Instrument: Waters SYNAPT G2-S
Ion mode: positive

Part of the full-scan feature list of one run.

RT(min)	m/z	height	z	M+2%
5.40	229.158	2.2e2	-	-
5.46	115.055	3.1e3	-	-
5.46	195.912	2.7e3	-	-
5.46	137.096	2.2e3	-	-
5.46	299.128	1.6e3	-	-
5.46	291.121	1.3e3	-	-
5.46	403.135	1.2e3	-	-
5.46	180.102	1.1e3	-	-
5.46	158.962	7.2e2	-	-
5.46	131.951	4.6e2	-	-
5.46	117.960	2.6e2	-	-
5.51	113.964	2.7e3	-	-
5.51	159.957	1.0e3	-	-
5.51	245.077	7.9e2	-	-
5.51	220.112	3.4e2	-	-
5.59	114.971	6.8e2	-	-
5.59	173.983	3.1e2	-	-
5.65	231.137	2.7e3	-	-
5.65	185.133	2.5e3	-	-
5.65	345.188	2.3e3	-	-
5.65	117.935	8.6e2	-	-
5.65	165.128	7.3e2	-	-
5.65	431.127	6.8e2	-	-
5.65	142.967	6.4e2	-	-
5.73	453.204	1.1e3	-	-
5.73	319.151	5.3e2	-	-
5.79	311.145	3.0e3	-	-
5.79	443.128	2.8e3	-	-
5.79	223.133	2.1e3	-	-
5.79	149.060	2.0e3	-	-
5.79	436.197	1.9e3	-	-
5.79	209.117	1.5e3	-	-
5.79	317.139	1.1e3	-	-
5.79	309.167	9.3e2	-	-
5.79	415.158	5.9e2	-	-
5.87	473.197	2.9e3	-	-
5.87	211.148	2.3e3	-	-
5.87	197.133	2.2e3	-	-
5.87	485.198	1.6e3	-	-
5.87	283.152	1.0e3	-	-
5.87	100.957	7.3e2	-	-
5.87	423.198	4.8e2	-	-
5.93	267.211	3.0e3	-	-
5.93	137.060	2.9e3	-	-
5.93	309.132	2.0e3	-	-
5.93	169.102	1.7e3	-	-
5.93	180.102	1.2e3	-	-
5.93	239.127	1.1e3	-	-
5.99	427.156	2.4e3	-	-
5.99	259.131	2.1e3	-	-
5.99	225.110	1.6e3	-	-
5.99	195.117	1.1e3	-	-
5.99	141.984	6.6e2	-	-
6.07	433.146	3.1e3	-	-
6.07	247.094	3.1e3	-	-
6.07	159.081	2.6e3	-	-
6.07	377.194	2.5e3	-	-
6.07	165.070	2.0e3	-	-
6.07	121.065	1.6e3	-	-
6.07	199.112	1.3e3	-	-
6.13	471.219	3.0e3	-	-
6.13	277.216	2.7e3	-	-
6.13	324.181	2.2e3	-	-
6.13	157.102	2.2e3	-	-
6.13	203.143	2.0e3	-	-
6.13	133.065	1.6e3	-	-
6.13	187.112	1.6e3	-	-
6.13	227.179	1.5e3	-	-
6.13	179.143	7.5e2	-	-
6.21	185.117	3.1e3	-	-
6.21	381.189	3.0e3	-	-
6.21	459.210	2.9e3	-	-
6.21	187.148	2.9e3	-	-
6.21	285.221	2.4e3	-	-
6.21	499.213	2.4e3	-	-
6.21	236.168	1.0e3	-	-
6.21	433.185	7.7e2	-	-
6.27	141.070	3.0e3	-	-
6.27	149.133	2.5e3	-	-
6.27	152.063	2.4e3	-	-
6.27	168.081	2.2e3	-	-
6.27	246.152	1.9e3	-	-
6.27	270.193	1.7e3	-	-
6.27	527.245	1.5e3	-	-
6.27	429.174	1.4e3	-	-
6.27	137.097	1.4e3	-	-
6.27	225.164	1.4e3	-	-
6.27	189.127	1.2e3	-	-
6.27	181.086	1.2e3	-	-
6.27	167.086	1.1e3	-	-
6.27	181.102	1.0e3	-	-
6.27	142.078	9.9e2	-	-
6.27	114.067	9.6e2	-	-
6.35	171.117	2.5e3	-	-
6.35	249.185	2.5e3	-	-
6.35	239.163	1.4e3	-	-
6.35	233.078	7.3e2	-	-
6.41	441.173	2.5e3	-	-
6.41	389.119	2.5e3	-	-
6.41	322.201	2.5e3	-	-
